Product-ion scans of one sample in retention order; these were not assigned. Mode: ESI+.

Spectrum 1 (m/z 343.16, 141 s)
87.27 [3]; 101.31 [21]; 105.03 [16]; 163.08 [100]; 164.08 [16]; 178.81 [16]; 235.85 [18]; 242.74 [7]; 251.13 [19]; 252.20 [31]
301.15 [14]; 309.19 [21]; 313.20 [28]; 318.93 [22]

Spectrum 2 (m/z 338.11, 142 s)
111.80 [20]; 151.96 [8]; 191.34 [58]; 280.23 [21]; 319.21 [49]; 319.37 [72]; 320.18 [54]; 338.11 [100]; 338.33 [62]

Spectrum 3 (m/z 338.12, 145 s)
89.66 [30]; 96.64 [35]; 159.42 [61]; 219.75 [42]; 245.00 [40]; 250.04 [45]; 262.40 [29]; 322.19 [36]; 338.06 [36]; 338.11 [100]
338.21 [41]; 338.34 [42]

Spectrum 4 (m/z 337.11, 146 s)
116.27 [16]; 156.14 [18]; 187.29 [16]; 189.28 [8]; 195.45 [26]; 197.70 [9]; 212.98 [25]; 216.77 [12]; 219.68 [13]; 242.16 [17]
253.21 [14]; 254.84 [18]; 257.24 [10]; 257.95 [21]; 262.99 [18]; 270.00 [14]; 271.07 [14]; 279.90 [13]; 282.64 [15]; 303.62 [11]
312.66 [16]; 318.21 [16]; 319.41 [17]; 332.23 [12]; 335.12 [13]; 335.17 [21]; 337.10 [100]; 337.21 [14]; 337.30 [5]; 337.34 [8]
337.38 [8]

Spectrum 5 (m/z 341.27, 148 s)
105.03 [40]; 163.08 [100]; 164.08 [24]; 167.12 [24]; 217.14 [38]; 246.83 [22]; 247.11 [21]; 323.88 [25]; 339.12 [27]; 339.20 [34]
341.26 [27]

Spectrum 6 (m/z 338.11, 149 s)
104.64 [46]; 110.14 [51]; 122.80 [25]; 125.18 [75]; 131.00 [46]; 143.36 [58]; 146.71 [54]; 165.70 [71]; 169.02 [51]; 179.49 [62]
224.11 [54]; 224.92 [55]; 229.05 [100]; 248.67 [39]; 294.29 [29]; 295.89 [57]; 314.03 [65]; 317.05 [23]; 319.05 [62]; 321.31 [49]
321.35 [57]; 323.25 [58]; 337.90 [36]; 338.11 [94]

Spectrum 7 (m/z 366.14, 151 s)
83.66 [6]; 97.10 [34]; 117.31 [7]; 163.10 [31]; 179.14 [59]; 187.00 [35]; 215.02 [40]; 231.95 [32]; 241.83 [41]; 285.29 [24]
292.74 [36]; 295.74 [29]; 305.21 [31]; 317.89 [26]; 341.25 [63]; 343.12 [44]; 347.16 [33]; 366.14 [100]

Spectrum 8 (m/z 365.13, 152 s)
152.44 [11]; 152.55 [10]; 166.98 [8]; 195.12 [10]; 243.10 [10]; 250.46 [14]; 269.56 [11]; 271.10 [2]; 291.46 [8]; 292.03 [10]
294.91 [8]; 299.19 [11]; 300.81 [13]; 307.89 [10]; 324.22 [5]; 328.95 [8]; 332.51 [7]; 343.15 [2]; 349.29 [8]; 362.22 [8]
363.13 [14]; 364.96 [11]; 365.13 [100]; 365.41 [4]

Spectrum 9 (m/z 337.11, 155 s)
105.63 [8]; 126.31 [6]; 168.50 [9]; 212.45 [9]; 226.83 [11]; 229.04 [8]; 233.11 [7]; 233.98 [8]; 244.99 [10]; 245.05 [8]
246.47 [14]; 254.25 [6]; 262.92 [10]; 264.84 [8]; 273.48 [10]; 278.35 [6]; 281.87 [9]; 296.00 [12]; 302.65 [9]; 302.94 [5]
314.13 [11]; 318.24 [7]; 321.31 [8]; 326.67 [1]; 337.10 [100]; 337.43 [4]

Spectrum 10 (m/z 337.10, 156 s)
104.32 [10]; 115.64 [13]; 140.01 [11]; 157.66 [10]; 162.62 [8]; 168.19 [10]; 169.74 [2]; 195.19 [8]; 199.72 [8]; 215.03 [3]
215.05 [6]; 228.03 [14]; 244.01 [9]; 250.60 [11]; 256.24 [10]; 258.26 [14]; 271.26 [9]; 274.18 [6]; 279.11 [9]; 282.62 [3]
295.20 [12]; 297.42 [9]; 307.89 [8]; 309.11 [11]; 311.89 [7]; 312.17 [10]; 315.19 [14]; 324.48 [14]; 334.10 [3]; 334.60 [10]
335.10 [7]; 337.10 [100]; 337.23 [11]; 337.27 [9]

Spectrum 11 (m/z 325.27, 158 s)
117.52 [25]; 139.60 [5]; 163.11 [23]; 173.13 [23]; 188.59 [21]; 231.08 [23]; 241.88 [23]; 257.25 [13]; 265.15 [20]; 267.27 [20]
267.34 [7]; 284.89 [15]; 285.28 [100]; 286.28 [22]; 288.39 [13]; 289.22 [19]; 297.22 [24]; 302.08 [23]; 304.29 [16]; 319.65 [6]

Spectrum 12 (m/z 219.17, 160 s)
89.48 [38]; 111.08 [70]; 118.07 [55]; 127.12 [57]; 155.02 [14]; 173.01 [36]; 217.10 [100]; 219.10 [21]; 219.22 [56]

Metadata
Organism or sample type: Homo sapiens
MS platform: maXis
Preparation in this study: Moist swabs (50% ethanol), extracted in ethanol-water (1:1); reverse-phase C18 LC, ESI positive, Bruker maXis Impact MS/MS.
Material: skin swab
Project: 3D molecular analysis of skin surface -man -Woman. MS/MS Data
